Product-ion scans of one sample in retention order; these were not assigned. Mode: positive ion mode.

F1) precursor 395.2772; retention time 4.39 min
mz 395.277 intens 1000
mz 377.375 intens 51
mz 359.286 intens 58
mz 324.309 intens 51
mz 311.870 intens 45
mz 272.128 intens 74
mz 255.157 intens 69
mz 227.180 intens 50
mz 159.117 intens 58
mz 145.101 intens 88
mz 140.038 intens 63
mz 129.917 intens 46
mz 123.081 intens 62
mz 119.086 intens 66
mz 107.086 intens 60
mz 101.060 intens 67
mz 95.085 intens 72
mz 95.049 intens 44
mz 93.070 intens 50
mz 85.065 intens 47
mz 84.081 intens 51
mz 69.070 intens 76

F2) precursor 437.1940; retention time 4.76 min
mz 437.194 intens 1000
mz 391.176 intens 12
mz 377.267 intens 11
mz 303.121 intens 30
mz 213.266 intens 10
mz 187.144 intens 14
mz 160.097 intens 19
mz 149.023 intens 11
mz 146.813 intens 13
mz 107.086 intens 19
mz 105.070 intens 13
mz 97.065 intens 18
mz 95.085 intens 13
mz 93.070 intens 11
mz 91.889 intens 16
mz 89.060 intens 10
mz 84.081 intens 11
mz 81.070 intens 14
mz 55.065 intens 8

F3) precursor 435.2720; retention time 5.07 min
mz 435.272 intens 1000
mz 421.086 intens 47
mz 398.709 intens 43
mz 376.256 intens 55
mz 333.240 intens 82
mz 282.280 intens 49
mz 274.224 intens 53
mz 273.221 intens 66
mz 182.898 intens 41
mz 160.097 intens 66
mz 154.002 intens 50
mz 123.081 intens 65
mz 115.087 intens 76
mz 109.102 intens 57
mz 107.086 intens 59
mz 95.086 intens 88
mz 93.070 intens 59
mz 91.888 intens 49
mz 81.070 intens 94
mz 67.055 intens 47
mz 57.070 intens 42
mz 55.055 intens 44

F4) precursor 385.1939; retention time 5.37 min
mz 340.191 intens 109
mz 318.210 intens 203
mz 317.206 intens 1000
mz 310.793 intens 34
mz 277.180 intens 52
mz 221.270 intens 28
mz 165.091 intens 31
mz 132.066 intens 37
mz 120.903 intens 26
mz 119.086 intens 35
mz 109.101 intens 41
mz 95.086 intens 63
mz 90.957 intens 28
mz 81.070 intens 47
mz 73.029 intens 24
mz 70.065 intens 33

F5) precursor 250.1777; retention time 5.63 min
mz 250.178 intens 1000
mz 140.861 intens 62
mz 138.055 intens 70
mz 123.081 intens 102
mz 95.086 intens 68
mz 91.888 intens 78
mz 85.010 intens 75
mz 80.948 intens 114
mz 67.025 intens 62
mz 59.050 intens 173
mz 54.056 intens 46

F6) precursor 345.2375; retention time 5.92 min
mz 345.238 intens 1000
mz 95.086 intens 5
mz 81.070 intens 7
mz 76.040 intens 8

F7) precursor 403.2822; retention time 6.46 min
mz 403.282 intens 1000
mz 330.050 intens 68
mz 268.851 intens 80
mz 266.238 intens 73
mz 205.818 intens 70
mz 200.864 intens 135
mz 183.016 intens 60
mz 151.902 intens 64
mz 144.849 intens 87
mz 140.038 intens 163
mz 123.080 intens 74
mz 100.076 intens 162
mz 99.044 intens 86
mz 97.065 intens 80
mz 95.086 intens 88
mz 90.977 intens 71

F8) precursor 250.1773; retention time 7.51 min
mz 250.178 intens 1000
mz 169.199 intens 49
mz 149.082 intens 55
mz 110.071 intens 65
mz 99.092 intens 52
mz 91.035 intens 44
mz 90.977 intens 45
mz 85.076 intens 55
mz 70.888 intens 45
mz 59.050 intens 46
mz 50.971 intens 40

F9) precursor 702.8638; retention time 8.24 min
mz 362.927 intens 106
mz 294.939 intens 44
mz 227.955 intens 39
mz 226.952 intens 1000
mz 158.964 intens 565
mz 90.977 intens 448

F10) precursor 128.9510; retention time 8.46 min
mz 113.964 intens 590
mz 112.967 intens 35
mz 111.969 intens 42
mz 96.009 intens 100
mz 88.953 intens 79
mz 87.004 intens 1000
mz 86.006 intens 55
mz 84.081 intens 36
mz 84.045 intens 76
mz 77.999 intens 125

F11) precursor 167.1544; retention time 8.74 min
mz 167.154 intens 128
mz 146.030 intens 32
mz 143.997 intens 55
mz 125.986 intens 33
mz 120.981 intens 61
mz 102.970 intens 189
mz 84.960 intens 1000

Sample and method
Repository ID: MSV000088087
